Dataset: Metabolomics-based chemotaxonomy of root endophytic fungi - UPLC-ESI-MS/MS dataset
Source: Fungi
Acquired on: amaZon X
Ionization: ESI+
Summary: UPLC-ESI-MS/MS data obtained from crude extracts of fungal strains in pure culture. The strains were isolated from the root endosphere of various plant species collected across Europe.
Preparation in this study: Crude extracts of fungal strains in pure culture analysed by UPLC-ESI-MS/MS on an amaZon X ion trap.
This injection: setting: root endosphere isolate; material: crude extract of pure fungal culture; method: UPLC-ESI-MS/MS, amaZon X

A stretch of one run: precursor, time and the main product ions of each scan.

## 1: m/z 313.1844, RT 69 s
[109.1133, 33]
[123.1640, 69]
[134.0846, 41]
[147.0763, 37]
[162.9536, 40]
[172.1739, 49]
[210.9959, 73]
[214.9933, 44]
[219.0531, 67]
[225.1694, 57]
[239.0696, 100]
[257.9281, 56]
[266.9593, 39]
[267.2109, 41]
[269.1362, 67]
[293.1323, 80]
[295.0753, 91]
[296.9989, 43]

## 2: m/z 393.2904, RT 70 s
[148.9006, 16]
[195.9604, 15]
[199.0317, 22]
[251.0661, 26]
[260.0219, 21]
[268.1007, 100]
[269.1633, 49]
[270.2569, 16]
[279.9774, 25]
[318.9805, 22]
[323.1743, 14]
[335.1036, 14]
[359.9829, 16]
[361.2743, 15]
[374.9628, 29]
[375.2548, 33]
[376.2567, 16]
[377.1848, 52]

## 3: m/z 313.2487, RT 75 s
[103.1292, 40]
[109.0822, 33]
[136.0846, 31]
[151.9597, 30]
[168.0058, 33]
[175.9279, 38]
[225.9906, 29]
[229.0681, 28]
[237.0610, 82]
[239.0788, 36]
[240.1154, 42]
[254.0071, 29]
[257.1815, 56]
[269.2408, 45]
[270.1469, 35]
[277.2488, 74]
[295.0722, 72]
[296.3166, 100]

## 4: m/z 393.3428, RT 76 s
[117.1458, 23]
[134.1046, 24]
[148.9525, 25]
[194.9601, 29]
[211.1052, 29]
[241.0066, 32]
[267.1621, 48]
[267.9968, 47]
[268.1936, 62]
[269.0884, 100]
[323.2719, 30]
[335.0863, 46]
[349.1049, 23]
[360.0100, 31]
[375.2856, 30]
[376.2133, 55]
[377.2789, 29]
[379.2988, 24]

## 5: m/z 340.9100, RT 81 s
[123.1124, 31]
[149.0998, 40]
[201.0224, 31]
[209.0547, 36]
[211.1687, 34]
[226.9979, 29]
[227.2443, 30]
[229.2091, 27]
[239.0543, 29]
[243.1681, 58]
[253.0549, 34]
[281.0244, 35]
[295.0890, 50]
[297.2168, 30]
[322.0905, 100]
[323.0190, 30]
[325.2519, 45]
[327.0724, 32]

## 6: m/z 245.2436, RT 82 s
[120.0422, 17]
[147.1782, 23]
[149.1778, 14]
[157.0866, 22]
[185.2093, 17]
[186.1651, 22]
[197.0218, 17]
[199.0532, 12]
[201.1522, 52]
[203.1258, 26]
[215.0672, 100]
[215.9904, 14]
[216.9751, 33]
[221.0214, 12]
[225.1044, 42]
[227.0219, 15]
[227.2382, 30]
[242.2334, 17]

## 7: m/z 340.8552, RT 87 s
[151.1526, 43]
[163.1078, 48]
[164.0842, 44]
[189.1546, 43]
[191.1156, 40]
[203.0841, 54]
[211.9918, 42]
[229.1221, 48]
[233.1281, 40]
[243.0484, 66]
[251.0219, 39]
[269.2616, 61]
[281.0822, 47]
[296.3353, 47]
[309.0978, 100]
[322.0612, 70]
[323.2543, 58]
[324.1627, 71]

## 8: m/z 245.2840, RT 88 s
[120.0702, 17]
[146.9918, 24]
[163.0844, 18]
[182.1470, 12]
[182.9907, 19]
[186.2047, 77]
[187.0843, 27]
[197.0804, 28]
[199.1014, 32]
[201.0495, 48]
[202.1154, 11]
[209.1079, 27]
[215.1063, 27]
[216.1426, 15]
[217.0070, 100]
[225.0879, 30]
[225.9906, 15]
[227.1090, 28]

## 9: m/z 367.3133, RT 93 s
[125.0128, 8]
[144.1155, 8]
[191.0585, 15]
[206.9884, 10]
[251.8968, 5]
[257.2103, 5]
[267.0234, 6]
[284.9838, 11]
[303.0362, 7]
[305.3059, 6]
[321.0266, 7]
[331.0464, 7]
[339.1172, 59]
[340.0677, 28]
[349.0771, 100]
[349.2748, 6]
[350.0274, 17]
[350.2063, 7]

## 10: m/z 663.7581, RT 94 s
[334.0723, 5]
[495.2773, 21]
[496.2381, 9]
[551.2815, 70]
[551.8248, 7]
[552.2139, 34]
[553.3345, 5]
[593.2733, 5]
[595.9280, 6]
[607.2974, 100]
[607.4485, 13]
[607.9918, 12]
[608.3606, 18]
[615.8854, 6]
[617.8030, 9]
[630.7649, 5]
[632.2720, 5]
[646.8972, 7]

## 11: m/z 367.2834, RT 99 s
[125.1397, 6]
[143.1067, 4]
[163.0530, 4]
[190.9220, 7]
[193.0851, 4]
[208.9846, 4]
[215.0635, 10]
[286.0844, 5]
[303.1548, 12]
[304.8973, 5]
[313.1251, 4]
[321.9964, 4]
[331.0241, 12]
[339.0665, 35]
[340.1430, 4]
[349.0773, 100]
[350.1075, 15]
[363.4292, 5]

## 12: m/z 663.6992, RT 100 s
[353.2406, 7]
[371.0531, 8]
[495.1962, 27]
[496.2135, 34]
[551.2930, 93]
[552.2753, 52]
[553.0275, 10]
[553.3755, 10]
[556.8350, 7]
[601.8617, 11]
[607.2908, 100]
[607.4691, 20]
[608.3130, 28]
[615.9286, 10]
[633.8654, 7]
[635.9604, 7]
[640.9866, 10]
[645.6232, 9]

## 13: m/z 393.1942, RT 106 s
[113.1156, 17]
[149.0421, 53]
[208.9905, 19]
[224.1467, 17]
[251.1346, 27]
[260.0083, 19]
[262.0229, 30]
[268.1898, 100]
[269.0743, 16]
[279.8843, 30]
[305.2105, 20]
[346.1124, 25]
[348.1778, 17]
[372.4057, 16]
[375.0099, 39]
[375.4422, 17]
[377.0596, 51]
[378.4302, 18]

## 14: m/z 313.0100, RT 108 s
[145.0867, 36]
[163.1691, 33]
[176.9219, 30]
[183.0845, 35]
[185.1481, 57]
[219.0426, 56]
[225.2224, 34]
[229.2035, 31]
[253.1890, 57]
[257.0632, 33]
[263.0989, 29]
[267.1469, 100]
[271.9591, 30]
[277.2820, 26]
[279.0956, 64]
[279.9651, 25]
[294.1312, 64]
[296.1315, 33]

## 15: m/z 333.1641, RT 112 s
[313.2576, 27]
[314.3375, 9]
[315.1793, 4]
[316.0446, 100]
[317.0547, 16]

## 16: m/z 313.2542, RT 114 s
[112.9988, 38]
[145.0390, 25]
[166.8898, 35]
[173.0829, 24]
[195.0926, 37]
[211.2407, 25]
[227.1171, 88]
[239.1517, 25]
[257.2117, 34]
[263.0828, 33]
[267.0764, 35]
[270.8969, 29]
[279.0856, 32]
[279.9594, 32]
[285.1020, 37]
[295.0253, 100]
[296.3029, 81]
[297.0292, 33]

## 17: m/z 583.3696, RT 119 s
[286.0552, 20]
[287.0370, 2]
[303.0744, 100]
[304.0459, 13]

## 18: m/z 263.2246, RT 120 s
[137.0920, 12]
[148.0190, 6]
[149.0656, 5]
[151.0551, 5]
[163.0647, 90]
[164.0344, 8]
[165.0379, 100]
[166.0165, 4]
[192.1016, 4]
[193.0461, 28]
[202.0601, 5]
[217.0448, 6]
[219.0634, 12]
[220.1236, 10]
[228.0954, 6]
[235.0966, 10]
[245.0760, 18]
[246.0488, 15]

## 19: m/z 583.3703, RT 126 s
[286.0543, 19]
[303.0739, 100]
[304.0910, 16]

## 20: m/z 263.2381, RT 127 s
[122.1394, 3]
[137.0624, 11]
[148.0479, 9]
[151.0840, 5]
[163.0622, 98]
[164.0453, 11]
[165.0307, 100]
[166.0396, 6]
[177.0868, 4]
[193.0041, 29]
[202.1312, 5]
[203.0809, 3]
[217.1418, 8]
[219.0331, 9]
[220.1143, 14]
[235.0293, 13]
[245.0869, 15]
[246.0766, 19]

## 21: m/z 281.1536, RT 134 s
[123.0684, 13]
[135.0777, 7]
[149.0936, 7]
[163.0600, 13]
[165.1122, 11]
[179.0538, 13]
[184.9135, 7]
[187.1031, 7]
[217.9290, 13]
[245.1525, 11]
[245.3072, 7]
[247.1395, 6]
[251.0134, 6]
[261.1830, 13]
[263.1523, 29]
[264.0424, 100]
[264.9868, 10]
[265.2542, 6]

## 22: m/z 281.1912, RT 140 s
[123.0361, 24]
[149.0575, 15]
[159.0918, 13]
[162.9678, 27]
[165.0690, 14]
[177.0521, 16]
[178.0510, 16]
[197.0558, 19]
[217.1560, 14]
[244.9564, 21]
[246.1483, 14]
[247.2096, 29]
[261.0382, 31]
[262.0267, 21]
[263.1168, 52]
[264.0451, 100]
[265.0085, 32]
[265.2878, 22]

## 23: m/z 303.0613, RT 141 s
[146.1466, 7]
[147.0219, 8]
[163.0222, 6]
[174.9593, 6]
[209.1469, 6]
[245.0471, 13]
[254.8031, 7]
[259.1747, 13]
[265.0532, 6]
[273.9907, 10]
[280.7313, 7]
[281.9282, 7]
[283.2762, 7]
[284.0471, 35]
[284.7836, 6]
[285.1338, 18]
[286.0869, 100]
[286.9728, 6]

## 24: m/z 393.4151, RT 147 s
[128.9557, 16]
[167.0169, 17]
[266.9991, 16]
[268.0887, 100]
[269.3322, 42]
[270.1648, 22]
[283.1469, 17]
[293.1156, 24]
[301.2408, 26]
[303.0144, 20]
[331.8744, 18]
[335.2804, 32]
[351.9658, 17]
[363.1470, 16]
[373.9787, 24]
[374.7869, 17]
[375.1170, 16]
[377.2626, 21]

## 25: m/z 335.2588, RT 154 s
[167.0084, 5]
[179.0151, 100]
[179.9535, 23]
[203.0220, 8]
[224.0956, 12]
[235.9594, 6]
[239.0215, 6]
[261.1644, 8]
[272.9593, 7]
[273.1855, 5]
[293.0458, 7]
[301.1160, 14]
[306.0693, 5]
[315.8344, 5]
[317.1091, 13]
[318.0433, 17]
[319.2407, 9]
[329.0531, 9]

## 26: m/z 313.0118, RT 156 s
[145.1580, 37]
[198.1468, 36]
[211.1228, 59]
[213.2270, 39]
[227.0353, 54]
[238.9414, 43]
[239.2731, 59]
[239.9901, 37]
[254.2201, 65]
[256.0410, 40]
[257.0909, 65]
[265.9866, 100]
[267.0948, 63]
[279.1782, 69]
[293.0957, 81]
[294.1937, 64]
[296.0233, 71]
[297.2271, 65]

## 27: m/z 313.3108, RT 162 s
[125.1428, 48]
[199.9800, 100]
[219.0219, 61]
[227.1068, 72]
[228.1471, 50]
[238.8967, 42]
[239.2920, 53]
[253.0366, 61]
[256.0619, 36]
[257.0298, 50]
[257.2019, 43]
[278.0216, 49]
[278.8084, 41]
[279.3030, 36]
[285.7715, 45]
[294.0842, 37]
[294.3095, 41]
[295.1466, 95]

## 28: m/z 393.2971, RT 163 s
[149.0678, 23]
[210.1776, 10]
[211.9739, 8]
[266.1612, 9]
[267.0640, 22]
[268.1091, 75]
[269.1353, 21]
[281.1708, 9]
[347.0745, 100]
[348.0884, 12]
[351.3345, 9]
[353.1753, 9]
[366.3387, 9]
[375.1240, 53]
[375.7431, 8]
[376.1214, 18]
[376.9548, 24]
[377.2313, 10]

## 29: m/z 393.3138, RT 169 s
[134.0923, 8]
[227.8674, 9]
[241.2173, 12]
[267.2236, 24]
[268.2197, 63]
[269.1777, 14]
[309.1028, 9]
[310.1733, 8]
[311.0842, 7]
[336.1465, 7]
[347.0720, 100]
[348.0552, 39]
[353.1468, 10]
[366.1160, 12]
[374.1349, 7]
[375.0653, 74]
[376.1122, 12]
[377.1107, 12]

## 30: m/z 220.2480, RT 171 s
[108.9886, 4]
[120.0852, 3]
[121.0840, 8]
[123.0699, 11]
[129.9281, 7]
[161.0527, 100]
[174.8962, 5]
[184.0523, 3]
[198.8670, 4]
[200.9909, 7]
[202.1426, 73]
[202.9277, 5]

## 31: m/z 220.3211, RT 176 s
[121.1384, 4]
[135.0506, 5]
[161.0467, 52]
[178.1446, 25]
[182.9274, 4]
[197.1202, 10]
[202.0599, 100]

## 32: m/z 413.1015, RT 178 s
[217.1276, 100]
[240.2093, 33]
[243.0531, 39]
[279.8966, 33]
[290.9530, 41]
[295.2862, 45]
[301.0598, 30]
[336.9291, 43]
[340.1155, 31]
[368.8389, 30]
[377.1701, 35]
[381.1690, 28]
[390.8204, 31]
[393.2577, 35]
[393.9811, 100]
[395.1197, 35]
[396.1953, 68]
[411.1382, 53]

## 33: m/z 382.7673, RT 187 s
[141.1165, 17]
[257.1783, 5]
[297.1429, 9]
[298.0945, 5]
[303.2406, 4]
[336.0835, 7]
[336.8064, 9]
[337.0761, 100]
[338.0281, 20]
[347.0208, 6]
[355.0233, 15]
[359.1796, 5]
[363.0537, 15]
[364.0248, 6]
[364.4514, 5]
[365.0617, 89]
[365.9889, 10]
[366.1479, 4]

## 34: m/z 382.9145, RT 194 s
[157.0146, 15]
[239.0218, 15]
[264.0759, 17]
[283.0221, 14]
[284.2388, 20]
[306.0437, 19]
[331.0809, 15]
[335.0064, 14]
[337.1212, 50]
[355.0236, 36]
[356.0258, 15]
[362.9646, 32]
[365.1483, 100]
[365.9927, 13]
[367.1234, 16]
[367.6796, 15]
[374.1469, 19]
[380.8670, 16]

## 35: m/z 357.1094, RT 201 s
[133.1463, 33]
[145.1227, 32]
[176.9307, 17]
[240.2730, 15]
[243.2189, 15]
[251.0286, 16]
[251.1655, 14]
[283.2715, 17]
[309.1068, 96]
[310.3274, 24]
[324.9907, 16]
[337.1902, 51]
[338.2465, 57]
[338.8962, 21]
[339.1985, 69]
[340.1026, 100]
[341.1552, 51]
[352.8970, 16]

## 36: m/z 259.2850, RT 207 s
[134.0843, 10]
[178.0531, 19]
[179.0544, 10]
[188.0443, 73]
[189.1180, 16]
[190.0108, 13]
[197.0218, 25]
[206.9809, 15]
[213.0476, 18]
[215.9784, 58]
[229.0101, 45]
[229.9649, 11]
[230.9944, 10]
[232.0034, 100]
[239.1605, 25]
[240.0306, 11]
[240.1921, 9]
[240.9656, 42]

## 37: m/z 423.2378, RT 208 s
[181.9436, 25]
[189.0299, 26]
[193.9905, 31]
[239.2746, 26]
[336.9594, 32]
[356.0848, 32]
[362.1899, 25]
[362.9601, 59]
[377.9799, 49]
[379.1083, 26]
[380.0785, 36]
[386.7718, 29]
[388.0959, 33]
[391.8969, 38]
[403.8956, 59]
[405.0390, 100]
[407.2094, 64]
[407.8343, 32]

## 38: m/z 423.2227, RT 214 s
[274.9916, 23]
[280.1491, 27]
[286.2093, 24]
[293.1242, 25]
[321.8657, 22]
[339.9906, 27]
[340.9448, 23]
[348.4295, 22]
[353.1390, 27]
[363.9828, 36]
[372.9594, 22]
[379.4214, 34]
[391.1377, 39]
[403.1998, 35]
[404.0584, 35]
[404.2765, 30]
[405.1408, 100]
[407.2804, 55]

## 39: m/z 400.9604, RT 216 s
[133.0739, 57]
[145.0793, 29]
[163.0458, 19]
[177.0269, 36]
[189.0398, 27]
[207.0627, 33]
[251.1436, 41]
[295.1268, 26]
[313.1451, 22]
[345.9846, 17]
[357.1418, 32]
[363.0492, 100]
[364.0509, 24]
[365.0343, 19]
[381.0867, 70]
[382.0934, 22]
[383.1501, 36]
[385.1096, 19]

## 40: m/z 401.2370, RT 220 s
[133.0832, 100]
[145.0734, 84]
[177.0392, 57]
[188.9613, 32]
[195.1352, 32]
[207.0837, 24]
[215.0622, 33]
[221.0283, 24]
[239.0732, 21]
[251.0806, 43]
[295.1222, 40]
[313.1360, 60]
[317.0994, 81]
[343.0519, 27]
[357.1059, 46]
[371.0510, 57]
[382.0599, 46]
[383.1115, 45]

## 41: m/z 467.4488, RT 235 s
[257.0847, 14]
[335.0625, 20]
[344.0842, 11]
[352.6779, 13]
[361.1468, 14]
[362.6789, 16]
[383.3033, 11]
[405.1528, 15]
[419.1468, 12]
[423.2107, 100]
[424.3262, 12]
[429.4592, 13]
[435.1975, 18]
[435.9827, 21]
[447.9280, 18]
[448.8657, 13]
[449.2417, 17]
[450.1877, 15]

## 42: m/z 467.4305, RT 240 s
[252.9592, 22]
[265.0506, 56]
[306.0536, 27]
[341.9596, 17]
[355.0226, 20]
[360.0531, 21]
[405.1473, 16]
[421.1003, 20]
[423.1638, 100]
[424.1699, 58]
[431.1010, 28]
[433.0123, 31]
[437.0345, 21]
[448.1946, 40]
[449.0822, 48]
[450.1838, 27]
[450.9915, 21]
[451.3414, 41]

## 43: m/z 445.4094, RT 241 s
[133.0501, 12]
[145.1086, 5]
[177.0839, 13]
[189.0367, 7]
[195.0984, 7]
[207.1259, 4]
[215.0568, 5]
[239.0858, 6]
[251.0905, 6]
[295.1425, 8]
[339.1282, 4]
[357.2416, 6]
[383.1773, 4]
[397.0471, 100]
[398.0359, 21]
[398.9902, 5]
[401.2368, 10]
[427.1951, 7]

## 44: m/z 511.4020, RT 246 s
[154.9907, 13]
[198.0847, 14]
[243.0215, 11]
[257.1489, 13]
[272.9283, 14]
[275.1156, 21]
[317.0984, 17]
[379.1621, 23]
[405.0525, 16]
[423.1204, 27]
[424.1159, 16]
[425.9280, 18]
[448.9459, 21]
[450.2002, 31]
[457.1108, 11]
[467.2101, 100]
[468.0456, 31]
[471.9597, 11]

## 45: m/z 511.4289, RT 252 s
[171.0218, 34]
[273.0218, 24]
[306.0222, 24]
[307.1158, 25]
[361.1612, 29]
[379.1158, 43]
[405.1781, 35]
[423.1948, 40]
[444.9919, 23]
[467.2074, 100]
[468.1752, 42]
[474.9907, 27]
[489.1798, 43]
[490.2152, 38]
[492.1353, 30]
[493.2527, 76]
[494.0786, 24]
[498.5054, 37]

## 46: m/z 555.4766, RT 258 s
[260.9904, 12]
[300.0378, 17]
[349.2358, 23]
[405.1037, 23]
[423.1474, 13]
[425.2408, 15]
[463.2091, 13]
[467.2094, 20]
[490.8405, 12]
[491.0256, 13]
[493.3844, 21]
[511.2709, 100]
[511.6531, 26]
[512.1779, 12]
[513.0844, 15]
[518.2722, 10]
[537.1914, 22]
[539.1088, 13]

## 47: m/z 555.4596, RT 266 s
[182.8969, 80]
[315.1181, 38]
[326.9905, 48]
[423.0712, 73]
[450.2727, 37]
[483.0022, 77]
[491.1783, 72]
[493.0580, 65]
[494.0220, 52]
[509.9078, 50]
[511.1772, 91]
[517.8510, 41]
[518.9426, 43]
[536.0129, 100]
[537.1433, 95]
[537.9147, 38]
[539.1052, 65]
[543.7734, 72]

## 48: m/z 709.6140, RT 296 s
[276.9798, 43]
[327.0431, 31]
[353.9281, 35]
[503.1685, 36]
[534.9266, 41]
[558.9789, 70]
[577.0602, 34]
[621.2011, 46]
[624.9638, 36]
[647.1100, 35]
[647.8673, 30]
[665.2751, 76]
[671.9708, 37]
[674.3253, 40]
[690.0225, 100]
[691.1374, 97]
[691.3308, 57]
[691.8076, 31]

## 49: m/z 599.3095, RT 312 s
[345.0276, 21]
[382.0077, 100]
[383.0538, 23]
[467.1836, 17]
[513.8857, 28]
[515.8809, 31]
[517.0757, 16]
[522.0811, 55]
[522.9824, 17]
[535.0284, 25]
[538.1669, 18]
[552.8314, 30]
[555.1104, 18]
[558.2064, 16]
[579.9890, 59]
[581.1614, 36]
[582.1592, 46]
[582.9849, 34]

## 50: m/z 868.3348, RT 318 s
[394.2966, 5]
[397.3152, 4]
[412.2959, 10]
[413.3077, 5]
[414.2979, 27]
[415.3296, 4]
[720.3995, 36]
[721.3787, 21]
[722.4207, 72]
[723.3824, 28]
[724.3803, 5]
[848.2831, 4]
[850.4923, 32]
[851.4763, 12]
[852.4304, 5]
[863.4506, 9]
[865.5082, 4]
[866.4360, 100]

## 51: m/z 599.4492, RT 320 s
[467.1163, 23]
[489.2591, 26]
[499.1638, 22]
[522.0549, 33]
[537.2483, 30]
[537.9581, 24]
[551.8658, 24]
[554.1542, 37]
[554.9628, 39]
[555.2452, 35]
[562.0928, 54]
[563.0052, 41]
[563.9995, 37]
[568.0416, 24]
[571.0036, 26]
[580.1311, 47]
[581.0782, 62]
[582.0423, 100]

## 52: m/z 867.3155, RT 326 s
[380.2523, 3]
[394.3511, 5]
[412.2918, 33]
[413.3013, 8]
[414.3167, 9]
[574.2828, 4]
[575.4672, 3]
[576.3653, 4]
[720.3957, 100]
[721.3738, 51]
[722.3674, 56]
[722.5441, 4]
[723.3766, 21]
[850.4865, 38]

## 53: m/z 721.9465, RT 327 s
[396.3271, 12]
[412.2701, 41]
[413.2736, 13]
[414.3056, 58]
[415.3268, 7]
[574.2979, 31]
[575.3147, 21]
[576.3269, 100]
[577.2883, 31]
[578.4078, 4]
[653.1124, 4]
[658.8603, 5]
[674.0012, 5]
[701.9821, 7]
[703.2095, 6]
[704.3085, 35]
[705.3533, 20]
[720.3923, 80]

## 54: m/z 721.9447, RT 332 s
[380.3174, 3]
[394.4104, 3]
[396.2332, 5]
[398.3600, 6]
[412.2899, 27]
[413.2828, 8]
[414.2831, 38]
[415.3302, 8]
[574.3260, 37]
[575.3463, 19]
[576.3030, 100]
[577.3380, 29]
[578.3564, 10]
[702.3937, 3]
[704.4185, 33]
[705.3278, 10]
[706.3124, 4]
[720.3675, 83]

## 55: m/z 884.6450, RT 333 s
[378.3172, 9]
[396.3026, 18]
[412.3278, 19]
[414.3381, 18]
[430.3151, 23]
[431.3097, 6]
[704.4131, 16]
[720.4031, 9]
[722.4194, 32]
[723.3661, 9]
[738.4257, 100]
[739.3942, 32]
[740.4460, 17]
[850.4473, 9]
[866.4307, 39]
[867.4490, 21]
[881.4460, 14]
[882.4757, 10]

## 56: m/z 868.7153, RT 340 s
[378.3151, 4]
[379.3050, 3]
[394.2764, 4]
[396.3695, 3]
[398.3147, 5]
[412.3176, 3]
[414.3406, 9]
[415.3636, 2]
[720.3926, 3]
[722.3916, 28]
[723.3979, 11]
[724.4315, 7]
[850.4952, 100]
[851.4478, 48]
[852.4310, 8]
[866.4753, 10]

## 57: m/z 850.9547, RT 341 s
[378.2894, 2]
[396.3259, 21]
[397.3136, 5]
[704.4099, 100]
[705.3417, 37]
[706.4023, 8]
[814.1462, 2]

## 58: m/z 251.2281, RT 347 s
[107.0906, 5]
[136.1157, 12]
[144.9984, 7]
[145.1436, 4]
[176.0508, 6]
[178.0206, 5]
[203.0687, 3]
[205.0516, 11]
[223.0425, 100]
[232.9947, 6]

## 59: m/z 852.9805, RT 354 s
[398.3265, 21]
[399.3061, 8]
[706.4121, 100]
[707.4139, 43]
[708.4254, 10]

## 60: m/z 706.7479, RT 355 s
[366.3009, 4]
[380.3402, 6]
[381.4005, 2]
[398.2911, 63]
[399.3373, 15]
[400.3492, 3]
[560.3265, 100]
[561.3065, 36]
[562.3722, 5]
